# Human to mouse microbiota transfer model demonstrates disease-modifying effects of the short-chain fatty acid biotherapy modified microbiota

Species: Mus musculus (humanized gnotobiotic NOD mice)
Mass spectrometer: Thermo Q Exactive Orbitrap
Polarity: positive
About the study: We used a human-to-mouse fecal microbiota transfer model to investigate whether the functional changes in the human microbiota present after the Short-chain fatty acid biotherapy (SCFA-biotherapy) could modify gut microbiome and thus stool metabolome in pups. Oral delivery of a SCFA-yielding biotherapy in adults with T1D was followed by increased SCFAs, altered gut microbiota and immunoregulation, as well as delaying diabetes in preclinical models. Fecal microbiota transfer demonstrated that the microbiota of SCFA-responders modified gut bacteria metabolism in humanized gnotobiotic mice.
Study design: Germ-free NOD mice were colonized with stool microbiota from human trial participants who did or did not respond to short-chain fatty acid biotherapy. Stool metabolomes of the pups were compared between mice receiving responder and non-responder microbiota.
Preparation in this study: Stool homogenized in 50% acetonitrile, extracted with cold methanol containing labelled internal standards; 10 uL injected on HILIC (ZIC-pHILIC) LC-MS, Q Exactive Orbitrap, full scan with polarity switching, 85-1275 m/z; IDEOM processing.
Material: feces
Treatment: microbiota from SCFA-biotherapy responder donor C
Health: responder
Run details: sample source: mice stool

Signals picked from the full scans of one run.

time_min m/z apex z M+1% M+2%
8.79 167.0819 9.2e5 - - -
8.80 224.1124 2.1e6 - - -
8.80 313.1528 1.6e6 - - -
8.80 334.1766 1.1e6 - - -
8.80 168.1024 9.6e5 - - -
8.80 416.1552 9.3e5 - - -
8.82 225.0874 1.5e6 - - -
8.82 465.2715 1.5e6 - - -
8.82 203.0556 1.4e6 - - -
8.82 334.1501 1.3e6 - - -
8.82 290.1750 1.1e6 - - -
8.82 356.1328 1.0e6 - - -
8.82 189.0277 9.2e5 - - -
8.83 223.1196 4.5e6 - - -
8.83 215.1394 2.6e6 - - -
8.83 382.1133 2.2e6 - - -
8.83 472.2086 1.1e6 - - -
8.83 251.1395 1.1e6 - - -
8.83 209.0676 1.0e6 - - -
8.83 245.1501 9.4e5 - - -
8.83 265.0822 8.9e5 - - -
8.86 224.1287 2.4e6 - - -
8.86 432.1981 2.2e6 - - -
8.86 301.1399 2.2e6 - - -
8.86 126.0916 1.7e6 - - -
8.86 360.1288 9.7e5 - - -
8.88 225.1238 3.8e6 - - -
8.88 214.0716 3.0e6 - - -
8.88 280.1291 2.9e6 - - -
8.88 456.1201 1.3e6 - - -
8.88 204.0444 1.2e6 - - -
8.88 281.0774 1.2e6 - - -
8.88 331.1295 1.2e6 - - -
8.88 250.1077 8.9e5 - - -
8.89 244.0988 2.3e6 - - -
8.89 287.1606 1.6e6 - - -
8.89 310.0910 8.8e5 - - -
8.91 859.1934 1.5e6 1 57 -
8.91 171.0951 1.3e6 - - -
8.91 298.1414 1.2e6 - - -
8.92 128.0708 3.7e6 - - -
8.92 238.0936 2.1e6 - - -
8.92 286.1605 1.7e6 - - -
8.92 167.0821 1.1e6 - - -
8.92 358.1622 1.0e6 - - -
8.92 136.0761 9.1e5 - - -
8.92 305.1502 8.8e5 - - -
8.94 204.0872 3.8e6 - - -
8.94 208.0974 3.7e6 - - -
8.95 176.1287 3.0e6 - - -
8.95 279.0959 2.2e6 - - -
8.95 292.1912 1.6e6 - - -
8.95 313.0901 1.3e6 - - -
8.95 255.0864 1.0e6 - - -
8.95 192.0777 9.6e5 - - -
8.97 260.0922 4.7e6 - - -
8.97 343.1511 2.4e6 - - -
8.97 132.0658 1.6e6 - - -
8.97 324.2040 1.2e6 - - -
8.97 318.0981 1.0e6 - - -
8.97 362.1439 1.0e6 - - -
8.98 301.1221 1.5e6 - - -
8.98 328.1535 1.4e6 - - -
8.98 361.1396 1.1e6 - - -
8.98 394.1974 8.9e5 - - -
9.00 266.1245 1.2e6 - - -
9.00 368.1339 1.1e6 - - -
9.00 172.0804 8.8e5 - - -
9.01 440.1769 1.2e6 - - -
9.01 266.1390 1.0e6 - - -
9.01 357.1640 1.0e6 - - -
9.01 166.1078 8.9e5 - - -
9.03 333.1447 1.4e6 - - -
9.03 259.0802 1.3e6 - - -
9.03 434.1659 1.3e6 - - -
9.03 383.1818 1.2e6 - - -
9.03 406.1591 1.1e6 - - -
9.03 206.0567 8.8e5 - - -
9.04 99.0554 2.2e6 - - -
9.04 369.1660 1.7e6 - - -
9.04 118.0501 1.1e6 - - -
9.04 142.0866 1.0e6 - - -
9.04 336.1567 9.0e5 - - -
9.06 143.0819 1.5e6 - - -
9.06 167.0932 1.0e6 - - -
9.08 234.0770 4.0e6 1 16 -
9.08 231.1140 3.3e6 - - -
9.08 161.0924 1.3e6 - - -
9.08 333.1643 1.2e6 - - -
9.08 181.0725 1.1e6 - - -
9.08 229.0406 8.7e5 - - -
9.09 357.1833 2.5e6 - - -
9.09 829.1831 1.0e6 - - -
9.09 209.0927 8.9e5 - - -
9.11 117.0548 3.7e6 - - -
9.11 168.1024 1.3e6 - - -
9.12 246.0872 3.8e6 - - -
9.12 210.0879 3.7e6 - - -
9.12 296.1622 2.4e6 - - -
9.12 324.1445 1.9e6 - - -
9.12 191.0821 1.6e6 - - -
9.14 332.1602 4.1e6 - - -
9.14 247.1289 1.6e6 - - -
9.14 278.1138 1.2e6 - - -
9.14 233.0923 1.0e6 - - -
9.14 199.0609 9.5e5 - - -
9.15 320.1974 1.6e6 - - -
9.15 414.1397 1.0e6 - - -
9.15 341.1340 9.6e5 - - -
9.15 282.1556 9.5e5 - - -
9.15 358.1134 9.4e5 - - -
9.17 329.1832 1.1e6 - - -
9.17 298.1144 9.5e5 - - -
9.18 220.1086 1.4e6 - - -
9.18 264.1229 1.1e6 - - -
9.20 308.1358 2.7e6 - - -
9.20 349.1401 2.0e6 - - -
9.20 306.1190 1.7e6 - - -
9.20 173.0813 1.6e6 - - -
9.20 378.1724 1.0e6 - - -
9.21 336.1920 2.9e6 - - -
9.21 159.0768 2.3e6 - - -
9.21 293.1864 1.6e6 - - -
9.21 150.1129 1.5e6 - - -
9.21 380.1766 1.3e6 - - -
9.21 127.0586 8.8e5 - - -
9.23 99.0442 2.7e6 - - -
9.23 203.0912 2.4e6 - - -
9.23 280.2027 1.1e6 - - -
9.23 263.1326 9.6e5 - - -
9.23 286.1069 9.2e5 - - -
9.24 213.0876 2.8e6 - - -
9.24 374.2370 2.0e6 - - -
9.24 146.0604 1.4e6 - - -
9.24 332.1338 1.4e6 - - -
9.24 322.1432 1.3e6 - - -
9.24 396.1288 1.1e6 - - -
9.24 185.0815 1.1e6 - - -
9.26 338.1711 3.1e6 - - -
9.26 556.1662 1.8e6 - - -
9.26 234.0437 1.3e6 - - -
9.26 399.1771 9.6e5 - - -
9.26 621.1429 9.1e5 - - -
9.26 124.0395 8.8e5 - - -
9.27 220.0832 2.0e6 - - -
9.27 293.1493 9.1e5 - - -
9.27 383.1454 9.1e5 - - -
9.27 397.1611 8.8e5 - - -
9.29 284.1250 3.5e6 - - -
9.29 286.1422 2.9e6 - - -
9.29 218.0929 1.5e6 - - -
9.29 262.0805 1.4e6 - - -
9.29 354.1176 1.0e6 - - -
9.29 381.1650 9.4e5 - - -
9.30 326.1225 4.3e6 - - -
9.30 208.1185 4.3e6 - - -
9.30 289.1400 3.0e6 - - -
9.30 257.1501 2.6e6 - - -
9.30 617.1909 2.1e6 - - -
9.30 303.1347 1.5e6 - - -
9.30 218.1391 1.5e6 - - -
9.30 366.2135 9.0e5 - - -
9.32 140.0709 4.5e6 - - -
9.32 409.1731 2.6e6 - - -
9.32 216.0697 2.0e6 - - -
9.32 232.0612 1.4e6 - - -
9.32 364.1871 1.3e6 - - -
9.32 193.0978 1.1e6 - - -
9.32 198.0873 9.1e5 - - -
9.33 254.1142 2.3e6 - - -
9.33 360.1652 2.0e6 - - -
9.33 110.0602 1.7e6 - - -
9.33 354.2027 1.5e6 - - -
9.33 142.0503 1.4e6 - - -
9.33 138.0433 1.4e6 - - -
9.33 177.0334 1.0e6 - - -
9.33 178.1078 9.8e5 - - -
9.35 263.1028 1.5e6 - - -
9.35 406.2083 1.4e6 - - -
9.35 318.1817 1.4e6 - - -
9.35 148.0972 1.0e6 - - -
9.35 169.0693 9.7e5 - - -
9.35 334.1770 9.1e5 - - -
9.36 162.0765 3.0e6 - - -
9.36 187.1083 2.2e6 - - -
9.36 320.1609 2.1e6 - - -
9.36 198.1131 1.8e6 - - -
9.36 291.1076 1.3e6 - - -
9.38 172.1086 4.1e6 - - -
9.38 241.0713 1.8e6 - - -
9.38 276.1597 1.8e6 - - -
9.38 282.1200 1.4e6 - - -
9.39 262.1656 5.0e6 1 20 -
9.39 334.0929 2.6e6 - - -
9.39 168.0330 1.8e6 - - -
9.39 209.1182 1.2e6 - - -
9.39 801.1870 1.1e6 - - -
9.39 352.1390 1.1e6 - - -
9.39 229.1296 9.8e5 - - -
9.39 350.1440 9.7e5 - - -
9.39 367.1873 9.7e5 - - -
9.39 126.0664 9.4e5 - - -
9.41 126.0222 1.7e6 - - -
9.41 324.1669 1.4e6 - - -
9.41 228.1793 8.9e5 - - -
9.43 269.1496 2.2e6 - - -
9.43 334.1291 1.4e6 - - -
9.43 326.1562 1.3e6 - - -
9.43 227.1284 1.3e6 - - -
9.43 386.1441 1.0e6 - - -
9.43 213.0663 9.3e5 - - -
9.44 267.1209 2.0e6 - - -
9.44 188.0381 1.5e6 - - -
9.44 296.1496 1.0e6 - - -
9.46 209.0539 2.0e6 - - -
9.46 313.1530 1.9e6 - - -
9.46 186.1131 1.7e6 - - -
9.46 215.0676 1.4e6 - - -
9.46 364.1388 1.4e6 - - -
9.46 318.1547 9.7e5 - - -
9.47 174.0225 4.1e6 - - -
9.47 321.1578 3.3e6 - - -
9.47 224.1035 3.2e6 - - -
9.47 216.1237 2.9e6 - - -
9.47 113.0347 2.6e6 - - -
9.47 245.1500 1.8e6 - - -
9.47 382.2089 1.6e6 - - -
9.47 247.0816 1.3e6 - - -
9.47 206.1393 1.2e6 - - -
9.47 367.1499 1.1e6 - - -
9.47 309.0970 1.1e6 - - -
9.47 198.0438 9.1e5 - - -
9.47 199.0718 8.9e5 - - -
9.49 387.1758 2.8e6 - - -
9.49 396.1930 2.1e6 - - -
9.49 241.1551 1.1e6 - - -
9.49 277.0857 1.0e6 - - -
9.50 295.1048 1.9e6 - - -
9.50 404.1543 9.5e5 - - -
9.52 295.1282 3.3e6 - - -
9.52 233.1135 1.2e6 - - -
9.52 374.1445 1.1e6 - - -
9.52 300.1067 9.8e5 - - -
9.52 397.1613 9.1e5 - - -
9.52 162.1129 8.8e5 - - -
9.53 152.0710 4.6e6 - - -
9.53 229.1552 3.2e6 - - -
9.53 381.1775 2.0e6 - - -
9.53 394.1612 1.4e6 - - -
9.53 371.1455 1.2e6 - - -
9.53 288.1255 1.1e6 - - -
9.53 376.1862 1.1e6 - - -
9.53 169.0500 1.0e6 - - -
9.55 376.1606 4.5e6 1 28 -
9.55 214.1192 2.5e6 - - -
9.55 201.1240 1.3e6 - - -
9.55 225.0980 1.0e6 - - -
9.55 323.1974 1.0e6 - - -
9.56 455.1168 3.1e6 - - -
9.56 314.1218 2.8e6 - - -
9.56 336.1559 1.4e6 - - -
9.56 314.1726 1.1e6 - - -
9.56 189.0763 8.7e5 - - -
9.58 294.1563 2.7e6 - - -
9.58 250.0938 2.1e6 - - -
9.58 374.2071 1.3e6 - - -
9.58 322.1131 1.0e6 - - -
9.58 205.1188 8.8e5 - - -
9.59 213.1239 5.2e6 - - -
9.59 224.1133 1.9e6 - - -
9.59 264.1450 1.5e6 - - -
9.61 270.1336 4.1e6 - - -
9.61 436.1838 3.1e6 - - -
9.61 229.0691 1.6e6 - - -
9.61 166.0503 1.4e6 - - -
9.61 400.1604 1.3e6 - - -
9.61 172.0609 1.2e6 - - -
9.61 829.1835 1.1e6 - - -
9.61 355.1868 1.1e6 - - -
9.61 132.0658 9.4e5 - - -
9.62 309.1447 4.1e6 - - -
9.62 257.0857 3.6e6 - - -
9.62 286.0926 1.8e6 - - -
9.62 299.1605 1.6e6 - - -
9.62 207.0870 1.5e6 - - -
9.62 355.1496 1.3e6 - - -
9.62 481.3031 1.0e6 - - -
9.62 397.1964 1.0e6 - - -
9.62 142.0636 9.7e5 - - -
9.64 250.1293 1.6e6 - - -
9.64 314.1590 1.5e6 - - -
9.64 348.1456 1.2e6 - - -
9.64 292.1662 1.2e6 - - -
9.64 357.1658 9.9e5 - - -
9.64 276.1333 8.9e5 - - -
9.67 238.0828 4.3e6 - - -
9.67 145.1055 3.0e6 - - -
9.67 278.0643 2.4e6 - - -
9.67 310.1499 1.4e6 - - -
9.67 249.0873 1.0e6 - - -
9.67 169.0614 9.5e5 - - -
9.67 437.1891 9.1e5 - - -
9.67 186.0404 9.1e5 - - -
9.68 392.1830 1.6e6 - - -
9.68 170.0928 1.2e6 - - -
9.68 241.0821 1.0e6 - - -
9.68 250.1076 9.5e5 - - -
9.68 372.1615 9.4e5 - - -
9.68 287.1606 9.1e5 - - -
9.68 346.1491 8.9e5 - - -
9.70 207.1064 2.0e6 - - -
9.70 100.0394 1.6e6 - - -
9.70 235.1084 1.5e6 - - -
9.70 378.1746 1.1e6 - - -
9.70 310.1291 9.2e5 - - -
9.70 127.0586 8.7e5 - - -
9.71 254.1242 2.3e6 - - -
9.71 266.1141 1.4e6 - - -
9.71 273.1086 1.1e6 - - -
9.73 238.0711 2.6e6 - - -
9.73 344.1830 2.2e6 - - -
9.73 330.2140 2.1e6 - - -
9.73 212.1399 1.5e6 - - -
9.73 221.0927 1.1e6 - - -
9.73 587.1817 8.8e5 - - -
9.74 210.1132 3.0e6 - - -
9.74 259.0801 2.0e6 - - -
9.74 370.1621 1.6e6 - - -
9.74 377.1347 1.4e6 - - -
9.74 525.2674 1.1e6 - - -
9.74 362.1801 9.5e5 - - -
9.74 416.1552 9.0e5 - - -
9.76 292.1401 5.1e6 - - -
9.76 260.1497 4.4e6 - - -
9.76 264.0738 2.2e6 - - -
9.76 203.1032 2.2e6 - - -
9.76 231.1343 1.9e6 - - -
9.76 324.1290 1.8e6 - - -
9.76 175.1085 1.8e6 - - -
9.76 279.1709 1.4e6 - - -
9.76 329.0850 1.1e6 - - -
9.76 288.1442 1.1e6 - - -
9.76 235.0716 1.0e6 - - -
9.76 338.1432 9.2e5 - - -
9.76 367.1492 9.2e5 - - -
9.77 586.1771 2.6e6 - - -
9.77 191.1032 1.9e6 - - -
9.77 217.0716 1.8e6 - - -
9.77 168.0769 1.7e6 - - -
9.77 234.0436 9.9e5 - - -
9.77 338.2082 9.3e5 - - -
9.79 114.0552 1.6e6 - - -
9.79 799.1728 1.4e6 - - -
9.79 296.0749 1.1e6 - - -
9.79 306.1553 9.2e5 - - -
9.80 138.0552 1.5e6 - - -
9.80 333.1162 1.0e6 - - -
9.80 298.0915 9.1e5 - - -
9.82 154.0869 3.5e6 - - -
9.82 183.0770 2.6e6 - - -
9.82 239.1030 2.5e6 - - -
9.82 293.1234 1.3e6 - - -
9.82 237.0978 1.1e6 - - -
9.82 265.1917 9.6e5 - - -
9.83 171.1132 2.5e6 - - -
9.83 414.1395 1.4e6 - - -
9.83 196.1086 1.1e6 - - -
9.83 175.1165 1.1e6 - - -
9.85 314.1735 3.1e6 - - -
9.85 113.0347 2.9e6 - - -
9.85 244.0814 2.1e6 - - -
9.85 171.0657 1.9e6 - - -
9.85 261.0705 1.3e6 - - -
9.85 439.1730 1.1e6 - - -
9.85 328.1592 1.0e6 - - -
9.87 164.0746 3.9e6 - - -
9.87 240.0868 3.6e6 - - -
9.87 161.0925 2.5e6 - - -
9.87 209.0927 1.9e6 - - -
9.87 149.0813 1.1e6 - - -
9.87 315.1053 1.0e6 - - -
9.87 252.0979 9.0e5 - - -
9.88 237.1603 3.9e6 - - -
9.88 245.0772 2.3e6 - - -
9.88 166.1075 1.0e6 - - -
9.88 291.1339 9.9e5 - - -
9.88 103.0544 9.8e5 - - -
9.90 167.0378 3.4e6 - - -
9.90 256.1402 3.0e6 - - -
9.90 276.1084 2.3e6 - - -
9.90 440.1729 9.7e5 - - -
9.90 209.1292 9.6e5 - - -
9.91 277.1174 3.9e6 - - -
9.91 192.0873 2.1e6 - - -
9.91 232.1298 1.5e6 - - -
9.91 397.1620 1.1e6 - - -
9.91 317.1346 1.0e6 - - -
9.91 149.0601 9.2e5 - - -
9.93 129.1050 4.4e6 - - -
9.93 358.1626 2.7e6 - - -
